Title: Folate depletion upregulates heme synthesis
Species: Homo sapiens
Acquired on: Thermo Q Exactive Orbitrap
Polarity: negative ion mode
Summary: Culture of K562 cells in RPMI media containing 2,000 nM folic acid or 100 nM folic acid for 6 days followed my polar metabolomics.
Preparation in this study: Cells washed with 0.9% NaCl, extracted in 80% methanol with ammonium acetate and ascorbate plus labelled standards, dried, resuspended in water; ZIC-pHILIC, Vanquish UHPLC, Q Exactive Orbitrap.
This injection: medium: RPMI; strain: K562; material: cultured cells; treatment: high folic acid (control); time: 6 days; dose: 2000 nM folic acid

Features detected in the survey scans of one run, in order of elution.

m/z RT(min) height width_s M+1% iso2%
183.041 7.50 2.1e5 19 - -
308.075 7.50 2.0e5 12 - -
248.993 7.50 1.6e5 10 - -
119.035 7.50 1.5e5 19 - -
218.946 7.50 1.3e5 22 - -
146.975 7.50 1.2e5 24 - -
211.046 7.50 1.1e5 9 - -
306.076 7.52 8.6e5 15 - -
234.991 7.52 5.9e5 13 - -
275.040 7.52 2.5e5 25 - -
422.124 7.54 4.4e5 13 14 -
160.977 7.54 2.6e5 15 - -
131.016 7.54 2.4e5 26 - -
254.000 7.54 2.3e5 5 - -
103.004 7.54 2.1e5 17 - -
258.062 7.54 1.7e5 34 - -
200.056 7.54 1.5e5 65 - -
219.023 7.58 4.3e5 22 - -
254.999 7.58 2.5e5 13 - -
105.031 7.58 2.4e5 11 - -
196.025 7.58 2.3e5 22 - -
115.076 7.58 1.9e5 85 - -
303.036 7.58 1.5e5 12 - -
101.005 7.58 1.4e5 22 - -
87.045 7.58 1.2e5 82 - -
164.986 7.58 1.1e5 26 - -
255.006 7.58 1.0e5 9 - -
318.046 7.61 4.3e5 17 14 -
328.078 7.61 2.3e5 17 13 -
149.045 7.61 2.0e5 19 - -
187.072 7.61 1.4e5 15 - -
125.991 7.65 1.3e5 24 - -
218.067 7.65 9.9e4 13 - -
325.068 7.65 8.3e4 5 - -
229.035 7.68 4.7e5 17 11 -
91.022 7.68 2.4e5 89 - -
173.009 7.68 2.3e5 17 - -
168.030 7.68 1.8e5 33 - -
305.032 7.68 1.1e5 18 - -
306.046 7.68 1.0e5 23 - -
346.046 7.68 1.0e5 16 - -
263.058 7.68 8.3e4 11 - -
337.004 7.70 1.3e5 13 - -
347.043 7.72 4.6e5 13 14 -
127.040 7.72 2.7e5 15 - -
85.029 7.72 2.3e5 22 - -
297.009 7.72 2.2e5 16 - -
286.970 7.72 2.1e5 10 - -
304.981 7.72 2.0e5 13 - -
305.051 7.72 1.7e5 26 15 -
247.046 7.72 1.4e5 25 - -
337.037 7.72 1.4e5 15 - -
145.051 7.72 1.1e5 17 - -
102.056 7.72 1.1e5 15 - -
467.068 7.72 1.1e5 8 - -
327.083 7.72 9.6e4 17 - -
388.052 7.72 8.5e4 19 - -
115.040 7.72 8.5e4 35 - -
189.052 7.72 8.3e4 33 - -
347.055 7.76 1.8e5 15 - -
215.020 7.76 1.4e5 22 - -
294.083 7.76 1.2e5 15 - -
189.040 7.76 1.2e5 17 - -
376.052 7.76 1.2e5 11 - -
405.031 7.76 1.2e5 8 - -
101.061 7.76 1.1e5 82 - -
427.099 7.76 1.0e5 16 - -
234.062 7.76 9.4e4 24 - -
304.048 7.78 2.2e5 16 - -
316.067 7.78 1.7e5 12 15 -
244.046 7.78 1.1e5 30 - -
245.030 7.79 6.0e5 13 9 -
128.035 7.79 3.3e5 28 - -
170.009 7.79 3.0e5 30 - -
191.039 7.79 2.3e5 30 - -
364.118 7.79 1.1e5 11 - -
199.170 7.79 1.0e5 35 - -
115.004 7.79 1.0e5 22 - -
186.004 7.79 9.9e4 30 - -
220.178 7.79 9.6e4 7 - -
272.088 7.79 9.5e4 17 - -
388.088 7.79 9.3e4 16 - -
141.019 7.79 8.3e4 22 - -
403.556 7.83 7.7e5 14 25 -
808.122 7.83 4.3e5 20 32 9
254.697 7.83 3.3e5 14 - -
198.041 7.83 3.3e5 30 - -
344.026 7.83 1.3e5 18 - -
332.062 7.83 1.1e5 33 - -
272.041 7.85 1.3e5 20 - -
293.068 7.86 6.4e5 12 - -
175.025 7.86 4.4e5 28 - -
355.031 7.86 3.6e5 17 - -
297.073 7.86 2.1e5 17 15 -
226.035 7.86 1.8e5 23 - -
257.030 7.86 1.4e5 28 - -
278.063 7.86 1.4e5 9 - -
204.051 7.86 1.1e5 22 - -
301.067 7.86 8.6e4 20 - -
158.046 7.86 8.2e4 20 - -
